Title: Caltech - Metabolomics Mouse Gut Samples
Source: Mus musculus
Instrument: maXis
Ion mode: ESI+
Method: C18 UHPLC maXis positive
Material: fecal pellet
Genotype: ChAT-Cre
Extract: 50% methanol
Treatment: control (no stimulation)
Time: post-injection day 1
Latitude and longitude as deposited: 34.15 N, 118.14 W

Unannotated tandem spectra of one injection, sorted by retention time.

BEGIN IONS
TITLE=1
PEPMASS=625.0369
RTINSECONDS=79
622.028 100
623.032 19
540.006 13
477.991 4
558.017 4
393.971 3
475.994 3
455.987 2
END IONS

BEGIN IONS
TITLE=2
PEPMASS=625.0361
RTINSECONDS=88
622.029 100
623.032 20
540.006 11
477.990 4
558.018 4
475.994 2
END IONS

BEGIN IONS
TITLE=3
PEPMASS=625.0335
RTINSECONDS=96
622.029 100
623.033 18
540.007 12
477.987 4
558.018 4
393.972 3
475.995 2
END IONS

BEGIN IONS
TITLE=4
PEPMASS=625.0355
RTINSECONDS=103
622.029 100
623.032 19
540.008 13
477.991 4
558.016 4
393.972 3
455.986 2
475.993 2
413.976 2
END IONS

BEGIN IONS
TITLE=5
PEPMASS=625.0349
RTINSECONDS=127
622.029 100
623.032 19
540.007 12
477.990 5
558.017 4
393.971 3
475.993 2
455.987 2
END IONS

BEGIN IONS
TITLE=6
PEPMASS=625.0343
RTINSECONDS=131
622.028 100
623.031 19
540.006 14
477.989 6
558.017 4
393.970 4
475.993 3
455.986 3
END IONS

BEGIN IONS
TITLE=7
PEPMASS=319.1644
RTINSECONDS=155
319.164 100
219.111 93
119.060 29
220.114 12
84.082 6
143.116 5
178.082 4
101.059 4
172.081 4
END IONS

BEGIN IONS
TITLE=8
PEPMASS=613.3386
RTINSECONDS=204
613.339 100
242.147 10
355.230 4
157.135 3
197.126 3
86.098 3
356.246 3
187.143 2
453.218 2
243.153 2
END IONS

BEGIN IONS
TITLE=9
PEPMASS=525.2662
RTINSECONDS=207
525.265 100
239.139 57
396.223 40
194.117 23
336.189 22
196.133 15
466.214 15
397.227 14
240.139 12
465.239 12
END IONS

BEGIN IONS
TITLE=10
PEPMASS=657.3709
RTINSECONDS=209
657.367 100
173.124 11
201.118 6
615.278 5
329.193 5
155.081 5
347.723 4
END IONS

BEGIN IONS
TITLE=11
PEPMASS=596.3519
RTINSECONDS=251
344.172 100
470.265 54
345.178 54
343.164 40
593.331 29
471.265 17
469.249 16
594.328 16
596.354 15
468.244 13
END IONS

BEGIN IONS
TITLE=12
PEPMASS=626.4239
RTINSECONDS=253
623.032 100
624.035 25
541.009 12
478.995 4
626.423 4
456.990 3
559.030 3
542.009 3
331.956 2
622.023 2
END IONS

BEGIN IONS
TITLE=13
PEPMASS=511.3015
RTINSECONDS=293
511.301 100
END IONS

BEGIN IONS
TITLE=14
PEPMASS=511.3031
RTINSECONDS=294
511.304 100
468.271 6
END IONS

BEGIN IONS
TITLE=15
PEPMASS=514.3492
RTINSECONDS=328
514.353 100
465.254 25
431.248 13
447.236 13
467.266 12
429.236 12
449.257 12
413.239 11
395.225 6
450.257 3
END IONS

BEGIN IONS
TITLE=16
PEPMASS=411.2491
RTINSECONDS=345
411.251 100
411.200 3
END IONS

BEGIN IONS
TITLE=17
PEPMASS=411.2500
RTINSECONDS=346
411.249 100
411.192 4
END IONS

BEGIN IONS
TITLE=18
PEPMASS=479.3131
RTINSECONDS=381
479.314 100
405.162 8
END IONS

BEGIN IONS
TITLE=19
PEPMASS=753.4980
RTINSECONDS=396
753.498 100
END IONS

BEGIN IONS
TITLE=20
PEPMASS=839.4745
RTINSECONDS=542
839.478 100
567.315 9
751.422 6
295.151 6
655.331 5
479.262 4
383.171 3
END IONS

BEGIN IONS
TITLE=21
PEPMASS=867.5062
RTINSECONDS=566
867.508 100
765.431 7
397.179 7
493.284 6
479.267 6
309.164 6
581.321 5
284.812 5
END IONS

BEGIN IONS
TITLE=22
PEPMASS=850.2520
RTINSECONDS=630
355.068 100
371.101 46
356.071 32
299.061 31
223.062 22
357.064 19
429.089 19
341.018 18
359.028 16
285.008 16
END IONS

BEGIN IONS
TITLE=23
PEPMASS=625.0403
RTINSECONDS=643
622.029 100
623.033 20
540.007 12
477.990 5
558.017 4
393.971 3
475.991 3
455.985 2
END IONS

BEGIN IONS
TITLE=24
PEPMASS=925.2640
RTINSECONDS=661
355.069 100
371.100 37
359.029 34
356.069 33
429.087 31
357.070 23
299.063 23
372.101 22
223.062 21
297.082 20
END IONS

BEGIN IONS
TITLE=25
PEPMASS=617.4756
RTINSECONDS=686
559.518 100
560.519 34
540.012 25
455.986 9
475.993 8
477.994 8
558.016 8
393.963 7
561.521 5
373.971 5
END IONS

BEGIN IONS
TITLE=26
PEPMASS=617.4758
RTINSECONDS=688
540.009 100
559.517 93
560.516 66
558.019 65
477.986 41
413.973 37
615.576 37
475.995 36
393.974 17
END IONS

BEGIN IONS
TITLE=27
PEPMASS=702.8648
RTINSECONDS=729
226.950 100
158.963 28
362.926 13
90.978 9
430.913 5
227.957 4
294.934 3
END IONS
